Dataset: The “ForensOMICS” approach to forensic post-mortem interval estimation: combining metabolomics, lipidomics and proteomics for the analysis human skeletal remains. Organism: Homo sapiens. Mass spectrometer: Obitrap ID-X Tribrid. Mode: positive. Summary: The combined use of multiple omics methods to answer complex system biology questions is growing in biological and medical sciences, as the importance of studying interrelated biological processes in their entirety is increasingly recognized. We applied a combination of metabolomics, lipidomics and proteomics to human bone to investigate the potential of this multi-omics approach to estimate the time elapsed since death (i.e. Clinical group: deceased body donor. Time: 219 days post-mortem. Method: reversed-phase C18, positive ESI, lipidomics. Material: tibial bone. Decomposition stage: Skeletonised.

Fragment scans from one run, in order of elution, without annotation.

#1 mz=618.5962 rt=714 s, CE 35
n	m/z (Th)	Abund
1	618.597	1.000
2	89.059	0.014
3	516.829	0.013
4	360.116	0.012
5	385.009	0.011
6	239.882	0.011
7	281.213	0.010

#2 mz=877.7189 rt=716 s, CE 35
n	m/z (Th)	Abund
1	877.722	1.000
2	498.927	0.082
3	165.091	0.082
4	133.086	0.081
5	860.633	0.078
6	484.093	0.073
7	826.114	0.067
8	596.621	0.067
9	552.502	0.066
10	221.809	0.064
11	578.518	0.062
12	282.776	0.059
13	227.949	0.058
14	142.073	0.055
15	95.085	0.053
16	123.849	0.043
17	100.032	0.041

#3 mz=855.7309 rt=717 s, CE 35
n	m/z (Th)	Abund
1	427.368	1.000
2	165.090	0.098
3	160.075	0.061
4	855.729	0.036
5	268.298	0.020

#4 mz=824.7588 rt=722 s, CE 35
n	m/z (Th)	Abund
1	447.892	1.000
2	444.485	0.896
3	397.482	0.762
4	185.780	0.746
5	228.851	0.743
6	95.085	0.735
7	102.959	0.467
8	91.889	0.407

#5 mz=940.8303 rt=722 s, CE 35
n	m/z (Th)	Abund
1	940.822	1.000
2	563.167	0.486
3	397.484	0.423
4	571.369	0.394
5	388.319	0.393
6	221.946	0.334
7	106.883	0.273
8	96.115	0.203

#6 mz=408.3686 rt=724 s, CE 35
n	m/z (Th)	Abund
1	195.122	1.000
2	89.059	0.707
3	196.126	0.535
4	133.085	0.326
5	232.959	0.301
6	213.036	0.295
7	249.280	0.267
8	353.970	0.266
9	148.821	0.258

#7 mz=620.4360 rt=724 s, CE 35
n	m/z (Th)	Abund
1	89.059	1.000
2	620.439	0.883
3	603.409	0.803
4	133.085	0.643
5	277.216	0.591
6	239.149	0.529
7	233.190	0.461
8	227.200	0.424
9	177.111	0.371
10	452.151	0.298
11	105.060	0.275
12	147.080	0.262

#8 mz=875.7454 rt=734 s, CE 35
n	m/z (Th)	Abund
1	165.091	1.000
2	429.372	0.464
3	447.383	0.052
4	205.122	0.044
5	179.106	0.025
6	137.096	0.021

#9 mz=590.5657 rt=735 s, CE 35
n	m/z (Th)	Abund
1	590.565	1.000
2	173.458	0.047
3	147.364	0.022
4	147.353	0.022
5	409.291	0.006
6	176.955	0.006

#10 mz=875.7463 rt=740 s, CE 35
n	m/z (Th)	Abund
1	165.091	1.000
2	429.372	0.564
3	205.122	0.047
4	447.383	0.046
5	163.111	0.026
6	177.091	0.025
7	191.106	0.023
8	137.096	0.020

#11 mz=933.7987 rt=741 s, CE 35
n	m/z (Th)	Abund
1	165.091	1.000
2	429.372	0.422
3	372.967	0.252
4	792.031	0.244
5	480.101	0.235
6	456.935	0.223
7	813.686	0.221
8	642.039	0.217
9	499.003	0.214
10	214.962	0.209
11	293.158	0.206
12	288.029	0.191
13	260.327	0.184
14	137.889	0.176
15	162.857	0.163
16	136.976	0.139
17	99.074	0.135
18	104.879	0.129
19	112.902	0.127

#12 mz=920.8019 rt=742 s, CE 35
n	m/z (Th)	Abund
1	165.091	1.000
2	429.372	0.697
3	430.376	0.053
4	447.383	0.045
5	205.122	0.040
6	166.094	0.022

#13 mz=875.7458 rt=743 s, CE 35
n	m/z (Th)	Abund
1	165.091	1.000
2	429.373	0.505
3	576.506	0.358
4	575.503	0.183
5	604.537	0.183
6	603.534	0.082
7	205.122	0.053
8	95.085	0.044
9	447.383	0.040
10	109.101	0.035
11	121.101	0.031
12	163.111	0.029
13	97.101	0.025
14	135.116	0.023
15	177.091	0.023
16	219.137	0.021
17	265.252	0.021
18	191.106	0.020

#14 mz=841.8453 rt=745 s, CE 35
n	m/z (Th)	Abund
1	227.200	1.000
2	444.912	0.665
3	274.301	0.660
4	323.178	0.658
5	377.376	0.649
6	270.898	0.625
7	345.944	0.617
8	169.195	0.616
9	177.111	0.609
10	182.978	0.594
11	171.182	0.575
12	158.074	0.565
13	222.009	0.564
14	106.869	0.466
15	117.985	0.412
16	95.086	0.383

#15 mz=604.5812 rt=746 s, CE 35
n	m/z (Th)	Abund
1	604.581	1.000
2	173.464	0.049
3	173.454	0.016
4	264.268	0.014

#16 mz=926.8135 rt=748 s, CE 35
n	m/z (Th)	Abund
1	629.550	1.000
2	627.534	0.800
3	601.519	0.762
4	599.503	0.218
5	95.085	0.184
6	909.787	0.143
7	121.101	0.120
8	109.101	0.077
9	218.966	0.071
10	107.086	0.063
11	130.175	0.063
12	270.709	0.058
13	97.101	0.057
14	229.169	0.057
15	159.146	0.051
16	123.117	0.044
17	113.962	0.040
18	121.075	0.039

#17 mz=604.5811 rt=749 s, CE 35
n	m/z (Th)	Abund
1	604.581	1.000
2	264.269	0.009
3	89.059	0.007
4	532.378	0.007
5	587.962	0.007
6	154.850	0.006

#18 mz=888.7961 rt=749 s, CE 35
n	m/z (Th)	Abund
1	589.520	1.000
2	603.535	0.913
3	575.501	0.452
4	184.830	0.356
5	573.975	0.339
6	133.086	0.259
7	145.980	0.247

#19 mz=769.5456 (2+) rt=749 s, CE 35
n	m/z (Th)	Abund
1	173.462	1.000
2	133.086	0.606
3	177.112	0.296
4	221.138	0.230
5	165.091	0.116
6	769.539	0.099
7	1443.331	0.096
8	131.070	0.094
9	1125.812	0.088
10	379.588	0.087
11	1286.805	0.085
12	1092.827	0.083
13	1373.729	0.082
14	385.368	0.081
15	783.950	0.080
16	391.008	0.078
17	262.974	0.076
18	866.421	0.075
19	1156.302	0.075
20	325.918	0.073
21	298.659	0.072
22	203.611	0.069
23	229.651	0.069
24	319.679	0.064
25	147.778	0.064
26	137.411	0.057
27	134.980	0.053

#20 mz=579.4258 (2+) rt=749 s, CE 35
n	m/z (Th)	Abund
1	173.460	1.000
2	133.086	0.951
3	177.112	0.486
4	147.354	0.396
5	147.364	0.278
6	221.138	0.255
7	1067.433	0.203
8	972.840	0.185
9	626.455	0.181
10	309.190	0.180
11	147.385	0.167
12	147.345	0.155
13	236.750	0.142
14	342.948	0.137
15	400.542	0.136
16	333.971	0.131
17	147.375	0.123
18	143.249	0.116
19	228.276	0.113
20	147.281	0.107
21	120.781	0.102
22	135.559	0.099
23	151.938	0.097
24	132.913	0.093
25	110.344	0.086
26	109.339	0.079
27	110.861	0.078

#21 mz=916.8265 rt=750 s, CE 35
n	m/z (Th)	Abund
1	173.462	1.000
2	695.326	0.064
3	912.265	0.060
4	259.465	0.053
5	109.775	0.038
6	120.195	0.037
7	107.819	0.036
8	109.951	0.033
9	96.329	0.032

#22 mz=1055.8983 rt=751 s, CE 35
n	m/z (Th)	Abund
1	785.606	1.000
2	421.201	0.968
3	477.263	0.697
4	533.325	0.574
5	271.096	0.416
6	375.195	0.371
7	319.132	0.351
8	365.138	0.346
9	337.143	0.214
10	393.206	0.211
11	431.258	0.205
12	347.127	0.168
13	757.611	0.163
14	263.070	0.144
15	403.190	0.141
16	449.268	0.135
17	215.033	0.100
18	349.216	0.077
19	281.080	0.076
20	237.090	0.068
21	293.153	0.065
22	309.075	0.064
23	177.090	0.062
24	405.279	0.061
25	461.341	0.054
26	243.101	0.045
27	505.330	0.045
28	701.548	0.038

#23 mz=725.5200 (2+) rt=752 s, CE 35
n	m/z (Th)	Abund
1	173.463	1.000
2	133.086	0.495
3	177.112	0.185
4	134.089	0.104
5	727.025	0.099
6	221.138	0.094
7	713.460	0.090
8	493.389	0.090
9	718.015	0.088
10	358.297	0.087
11	240.006	0.074
12	1188.385	0.074
13	241.206	0.071
14	965.954	0.071
15	492.430	0.070
16	785.796	0.066
17	194.957	0.059
18	175.510	0.059
19	176.822	0.059
20	170.654	0.056
21	159.694	0.055
22	209.098	0.055
23	156.404	0.053
24	160.089	0.052
25	128.618	0.049
26	134.261	0.047

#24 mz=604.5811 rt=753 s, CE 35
n	m/z (Th)	Abund
1	604.581	1.000
2	173.462	0.014

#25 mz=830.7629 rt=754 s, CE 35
n	m/z (Th)	Abund
1	756.306	1.000
2	388.356	0.959
3	494.274	0.946
4	505.837	0.890
5	352.733	0.877
6	556.153	0.842
7	120.997	0.670
8	113.988	0.663
9	145.103	0.615
10	116.114	0.614
11	140.077	0.560
12	89.044	0.454
13	92.078	0.405

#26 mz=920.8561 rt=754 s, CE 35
n	m/z (Th)	Abund
1	165.091	1.000
2	429.372	0.594
3	447.383	0.051
4	205.122	0.044
5	95.085	0.038
6	121.101	0.033
7	109.101	0.032
8	133.086	0.031
9	137.096	0.028
10	166.094	0.025
11	903.666	0.024
12	135.117	0.020

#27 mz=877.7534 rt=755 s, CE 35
n	m/z (Th)	Abund
1	165.091	1.000
2	166.094	0.401
3	430.377	0.321
4	431.380	0.158
5	429.373	0.158
6	167.097	0.058
7	205.122	0.043
8	578.519	0.041
9	577.513	0.029
10	137.096	0.024
11	604.534	0.023

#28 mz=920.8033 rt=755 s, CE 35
n	m/z (Th)	Abund
1	165.091	1.000
2	429.373	0.546
3	447.384	0.047
4	205.122	0.036
5	95.085	0.032
6	109.101	0.025
7	191.106	0.022
8	137.096	0.020

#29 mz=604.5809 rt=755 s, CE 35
n	m/z (Th)	Abund
1	89.059	1.000
2	133.085	0.803
3	87.044	0.425
4	162.212	0.353
5	282.240	0.285
6	195.063	0.272

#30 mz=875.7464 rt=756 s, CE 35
n	m/z (Th)	Abund
1	165.091	1.000
2	429.372	0.469
3	447.383	0.045
4	205.122	0.042
5	137.096	0.029
6	576.505	0.029
7	578.521	0.025
8	163.111	0.021
9	602.521	0.021
